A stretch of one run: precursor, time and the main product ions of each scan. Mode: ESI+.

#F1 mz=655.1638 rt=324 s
Mz = [105.0187, 127.0383, 203.0527, 233.0815, 234.0840, 237.0521, 247.0962, 248.0998, 255.0628, 259.0600, 265.1072, 266.1111, 281.0419, 299.0531, 431.1131, 461.1063, 475.0994, 493.1136, 533.7183, 655.1631]
rel_int = [3, 3, 12, 15, 11, 42, 2, 2, 6, 8, 3, 6, 100, 6, 2, 5, 24, 3, 2, 56]

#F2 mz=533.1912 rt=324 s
Mz = [158.9972, 182.9979, 189.0069, 201.0067, 219.0179, 231.0167, 249.0280, 267.0383, 277.0237, 291.0386, 309.0488, 337.0439, 355.1412, 367.0542, 367.1430, 373.1529, 397.0650, 487.1849]
rel_int = [2, 2, 2, 9, 11, 8, 44, 12, 7, 100, 12, 7, 7, 4, 19, 3, 3, 87]

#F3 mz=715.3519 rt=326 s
Mz = [68.8955, 103.0274, 266.0608, 269.1339, 469.2049, 487.2143, 542.4347, 614.7078, 697.3408, 715.3491]
rel_int = [4, 4, 5, 4, 16, 12, 5, 5, 6, 100]

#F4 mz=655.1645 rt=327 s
Mz = [203.0326, 203.0516, 251.0677, 269.0775, 273.0758, 281.0410, 295.0577, 313.0669, 475.1027, 655.1630]
rel_int = [3, 14, 67, 3, 24, 3, 100, 6, 13, 51]

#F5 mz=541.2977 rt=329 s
Mz = [63.9790, 69.9101, 80.9235, 139.9732, 171.8688, 177.0883, 195.0982, 207.0989, 283.1514, 301.1623, 379.2444, 541.2991]
rel_int = [6, 4, 4, 5, 6, 38, 14, 100, 76, 13, 7, 80]

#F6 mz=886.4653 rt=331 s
Mz = [81.0343, 83.0862, 175.1123, 193.1223, 211.1326, 219.7804, 229.1437, 249.1482, 267.1589, 285.1704, 349.2157, 367.2288, 385.2383, 403.2452, 411.2223, 433.2561, 441.2630, 459.2740, 477.2850, 500.2840, 519.2974, 680.8706]
rel_int = [5, 3, 4, 22, 14, 2, 2, 4, 100, 18, 4, 10, 15, 3, 2, 12, 6, 67, 40, 2, 3, 3]

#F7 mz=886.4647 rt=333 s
Mz = [81.0343, 147.0437, 175.1111, 193.1222, 211.1329, 267.1590, 273.1487, 285.1696, 301.1431, 367.2272, 385.2361, 403.2472, 433.2593, 441.2646, 459.2741, 477.2839]
rel_int = [3, 4, 3, 19, 15, 100, 3, 17, 3, 13, 9, 3, 15, 5, 69, 47]

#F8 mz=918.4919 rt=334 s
Mz = [71.9603, 95.8630, 267.1587, 367.2257, 385.2376, 403.2460, 459.2735, 477.2844, 491.3032, 509.3065, 609.8713]
rel_int = [4, 5, 48, 13, 22, 10, 100, 69, 12, 6, 6]

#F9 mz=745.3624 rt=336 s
Mz = [57.9040, 94.0150, 101.8828, 201.8533, 220.0629, 406.6793, 469.2031, 485.1971, 517.2241, 713.3342, 745.3602]
rel_int = [4, 4, 4, 5, 5, 5, 15, 7, 7, 20, 100]

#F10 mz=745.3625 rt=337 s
Mz = [77.9828, 130.0529, 192.0014, 194.1100, 269.8884, 308.1959, 346.7691, 469.2060, 517.2224, 713.3362, 745.3611]
rel_int = [4, 4, 4, 4, 5, 4, 4, 13, 9, 21, 100]

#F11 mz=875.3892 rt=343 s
Mz = [217.8671, 319.1012, 347.0959, 349.1620, 363.0896, 433.0271, 463.1442, 527.2101, 529.2257, 535.1649, 547.2358, 605.2422, 631.2552, 661.2715, 690.2692, 703.2782, 731.3084, 745.3287, 773.3643, 875.3889]
rel_int = [4, 5, 18, 5, 13, 4, 11, 9, 5, 7, 17, 18, 14, 8, 10, 16, 6, 6, 22, 100]

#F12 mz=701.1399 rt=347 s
Mz = [130.1035, 153.8306, 160.9903, 172.1378, 201.8741, 239.0224, 243.2067, 257.0334, 272.0042, 273.0758, 281.0340, 303.0547, 329.0316, 337.9124, 337.9470, 347.0441, 357.0295, 365.0540, 371.0454, 378.6577, 383.0647, 389.0529, 431.0773, 449.0917, 475.0664, 493.0804, 511.0904]
rel_int = [7, 6, 8, 8, 7, 20, 7, 20, 6, 15, 16, 12, 43, 7, 12, 100, 9, 21, 17, 7, 17, 35, 11, 44, 31, 80, 18]

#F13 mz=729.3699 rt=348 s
Mz = [50.9461, 91.8656, 166.9372, 220.7970, 226.0728, 312.3611, 419.4081, 469.2049, 501.2350, 697.3405, 729.3660]
rel_int = [3, 4, 5, 4, 5, 4, 5, 14, 7, 12, 100]

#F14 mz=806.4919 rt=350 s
Mz = [68.0835, 85.0290, 95.0864, 125.1331, 127.0396, 145.0495, 163.0611, 179.1071, 193.1234, 319.2646, 325.1138, 393.3148, 411.3264, 429.3361, 447.3479, 643.5742, 659.8268, 712.2445]
rel_int = [6, 16, 8, 6, 14, 20, 11, 7, 7, 33, 9, 9, 36, 100, 33, 6, 7, 7]

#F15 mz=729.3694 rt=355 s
Mz = [62.9899, 87.9445, 337.9943, 347.7800, 469.2042, 501.2289, 567.3162, 729.3664]
rel_int = [1, 2, 3, 2, 11, 11, 2, 100]

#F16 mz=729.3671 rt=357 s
Mz = [82.9193, 87.9698, 124.1636, 128.8827, 130.0677, 163.9028, 166.1448, 193.1220, 194.2331, 272.8531, 283.1497, 469.2039, 501.2297, 693.6990, 729.3661]
rel_int = [1, 1, 1, 1, 1, 1, 1, 1, 1, 1, 2, 13, 16, 1, 100]

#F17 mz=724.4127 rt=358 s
Mz = [76.9014, 81.0345, 83.0864, 111.0816, 133.1018, 147.1183, 157.1011, 165.1293, 175.1122, 193.1227, 211.1330, 249.1478, 267.1591, 273.1489, 283.1551, 285.1697, 349.2156, 367.2271, 385.2384, 403.2515, 433.2598, 441.2644, 459.2739, 477.2854, 561.2468, 634.4224, 656.5051]
rel_int = [2, 6, 4, 2, 3, 3, 3, 2, 5, 25, 25, 3, 100, 3, 3, 18, 3, 11, 10, 3, 16, 4, 60, 40, 2, 2, 2]

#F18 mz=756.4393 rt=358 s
Mz = [184.0735, 189.1124, 193.1228, 227.1259, 233.1543, 267.1592, 272.9340, 316.2671, 337.9790, 338.0138, 349.2158, 367.2269, 385.2370, 403.2478, 441.2646, 442.6650, 459.2747, 477.2192, 477.2845, 491.3018, 492.6646, 509.3049]
rel_int = [88, 5, 7, 4, 3, 50, 3, 3, 5, 5, 7, 20, 31, 14, 8, 3, 100, 6, 77, 9, 3, 4]

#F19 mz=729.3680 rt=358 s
Mz = [153.8456, 188.2347, 374.1923, 418.5133, 469.2047, 501.2302, 639.9468, 729.3663]
rel_int = [3, 3, 3, 3, 12, 17, 3, 100]

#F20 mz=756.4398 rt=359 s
Mz = [110.1425, 184.0733, 193.1219, 267.1583, 367.2272, 385.2378, 403.2465, 441.2637, 459.2745, 477.2841, 527.2345, 747.3348]
rel_int = [3, 100, 3, 24, 15, 17, 7, 3, 52, 42, 3, 5]

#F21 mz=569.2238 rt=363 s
Mz = [95.0858, 107.9179, 161.1325, 163.0388, 164.9777, 179.1427, 338.0028, 338.0390, 407.8245]
rel_int = [4, 2, 7, 100, 2, 12, 4, 5, 2]

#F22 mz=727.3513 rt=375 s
Mz = [62.9595, 86.9756, 467.1874, 501.2303, 615.7802, 727.3499]
rel_int = [4, 6, 12, 12, 6, 100]

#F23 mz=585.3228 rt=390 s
Mz = [122.1439, 165.0883, 177.0884, 195.0988, 207.0989, 271.1524, 283.1531, 301.1622, 330.0387, 338.0240, 490.8932]
rel_int = [5, 37, 22, 100, 55, 7, 37, 10, 6, 15, 6]

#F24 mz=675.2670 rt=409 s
Mz = [252.7739, 338.0163, 643.2417, 644.2448, 645.2469, 657.2581, 660.2373, 675.2653]
rel_int = [2, 4, 8, 13, 3, 10, 3, 100]

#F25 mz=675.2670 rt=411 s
Mz = [63.9836, 215.0364, 224.1850, 259.1374, 268.3362, 485.8938, 643.2375, 644.2477, 657.2578, 675.2657]
rel_int = [2, 2, 2, 2, 2, 2, 9, 10, 12, 100]

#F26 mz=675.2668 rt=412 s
Mz = [56.9598, 61.8867, 91.1279, 196.0620, 248.7240, 298.3142, 461.7399, 555.3284, 597.9398, 613.0883, 643.2403, 644.2510, 657.2538, 660.2520, 675.2659]
rel_int = [2, 2, 2, 2, 3, 2, 3, 3, 2, 3, 9, 12, 10, 3, 100]

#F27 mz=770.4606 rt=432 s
Mz = [81.0707, 103.9836, 109.1014, 111.0444, 121.1018, 129.1367, 137.0595, 137.1327, 146.0040, 147.1168, 149.1314, 184.0735, 203.1796, 231.1745, 243.2077, 249.1852, 261.2223, 277.1800, 295.1895, 313.2733, 320.2228, 335.2579, 351.2167, 443.4991, 565.2550, 611.4301, 629.4390, 729.4135]
rel_int = [3, 3, 5, 6, 4, 3, 27, 4, 3, 4, 4, 72, 4, 11, 4, 14, 8, 100, 22, 23, 5, 39, 9, 4, 3, 73, 14, 5]

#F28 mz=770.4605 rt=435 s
Mz = [81.0710, 86.0972, 95.0860, 109.1019, 111.0449, 121.1019, 125.0602, 135.1173, 137.0597, 147.1173, 149.0967, 159.1176, 184.0733, 203.1792, 221.1902, 231.1749, 249.1849, 261.2226, 277.1799, 295.1905, 313.2728, 320.2204, 335.2582, 351.2167, 573.4905, 611.4304, 629.4393]
rel_int = [4, 2, 3, 4, 5, 3, 2, 3, 24, 3, 2, 2, 60, 6, 3, 10, 19, 4, 100, 21, 12, 7, 28, 11, 3, 71, 13]

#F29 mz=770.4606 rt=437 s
Mz = [67.0550, 69.0707, 81.0706, 95.0860, 111.0445, 121.1012, 135.1167, 137.0599, 149.0961, 149.1324, 161.0964, 184.0734, 203.1795, 221.1906, 231.1747, 241.1592, 243.2110, 249.1850, 261.2220, 277.1799, 295.1907, 313.2732, 320.2231, 335.2579, 351.2168, 573.4905, 611.4307, 629.4434]
rel_int = [2, 2, 3, 5, 4, 4, 4, 24, 2, 3, 2, 82, 5, 3, 12, 3, 3, 17, 5, 100, 24, 16, 6, 34, 13, 6, 79, 13]

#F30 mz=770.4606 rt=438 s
Mz = [67.0550, 81.0704, 86.0969, 93.0706, 95.0859, 109.1015, 111.0447, 121.1018, 135.1172, 137.0599, 137.1325, 184.0734, 203.1795, 231.1742, 249.1852, 261.2222, 277.1799, 295.1905, 313.2737, 320.2226, 335.2582, 351.2174, 573.4860, 611.4304, 629.4405]
rel_int = [2, 5, 2, 3, 5, 3, 3, 3, 3, 13, 2, 100, 4, 9, 11, 5, 63, 14, 16, 5, 26, 10, 4, 52, 10]

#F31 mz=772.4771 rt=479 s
Mz = [86.0969, 137.0597, 184.0733, 185.0768, 231.1742, 249.1847, 277.1798, 295.1903, 313.2727, 320.2216, 337.2735, 351.2166, 613.4459, 631.4568, 772.4841]
rel_int = [4, 9, 100, 2, 5, 7, 39, 8, 2, 3, 10, 5, 27, 5, 3]

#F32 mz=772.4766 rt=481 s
Mz = [86.0968, 137.0597, 184.0733, 185.0773, 231.1742, 249.1852, 277.1797, 295.1903, 313.2725, 337.2732, 351.2159, 613.4459, 631.4554]
rel_int = [3, 6, 100, 2, 3, 5, 27, 6, 2, 8, 4, 23, 4]

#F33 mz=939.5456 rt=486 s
Mz = [524.1689, 556.1951, 569.2031, 574.2064, 587.2147, 597.2016, 629.2239, 661.2501]
rel_int = [2, 82, 6, 3, 3, 5, 100, 23]

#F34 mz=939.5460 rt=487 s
Mz = [524.1695, 556.1953, 569.2036, 574.2062, 587.2148, 597.2034, 629.2241, 661.2507]
rel_int = [2, 88, 7, 3, 4, 4, 100, 17]

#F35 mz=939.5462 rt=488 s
Mz = [556.1952, 569.2033, 574.2068, 587.2138, 597.2023, 629.2241, 661.2498]
rel_int = [92, 5, 3, 4, 5, 100, 11]

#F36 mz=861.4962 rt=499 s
Mz = [184.0738, 375.2503, 453.2103, 465.2096, 533.2710, 551.2853, 583.2529, 635.4649, 659.3372, 677.3510, 689.3503, 705.3514, 757.4124, 775.4231, 861.4889]
rel_int = [3, 3, 3, 19, 4, 7, 2, 12, 5, 9, 100, 2, 22, 42, 4]

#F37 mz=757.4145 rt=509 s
Mz = [124.9998, 184.0733, 185.0768, 465.2091, 757.4118]
rel_int = [2, 100, 13, 2, 37]

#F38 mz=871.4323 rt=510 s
Mz = [196.9058, 197.2169, 198.9680, 241.9662, 262.9323, 298.9513, 313.2733, 333.1509, 335.2588, 336.9675, 354.9781, 372.9885, 385.2042, 407.1872, 533.2543, 573.4922, 592.2619, 593.2780, 611.2184, 615.1913, 633.2048, 746.9338, 793.8045]
rel_int = [7, 6, 9, 5, 9, 22, 55, 100, 42, 16, 21, 41, 9, 17, 12, 7, 7, 13, 51, 22, 40, 7, 9]

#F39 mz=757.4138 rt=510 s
Mz = [124.9998, 184.0732, 185.0768, 465.2094, 757.4113]
rel_int = [2, 100, 15, 2, 35]

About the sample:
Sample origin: Plumeria rubra
Acquired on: Orbitrap Fusion
Sample: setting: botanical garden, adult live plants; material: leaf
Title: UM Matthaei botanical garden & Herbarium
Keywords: Plant peptides
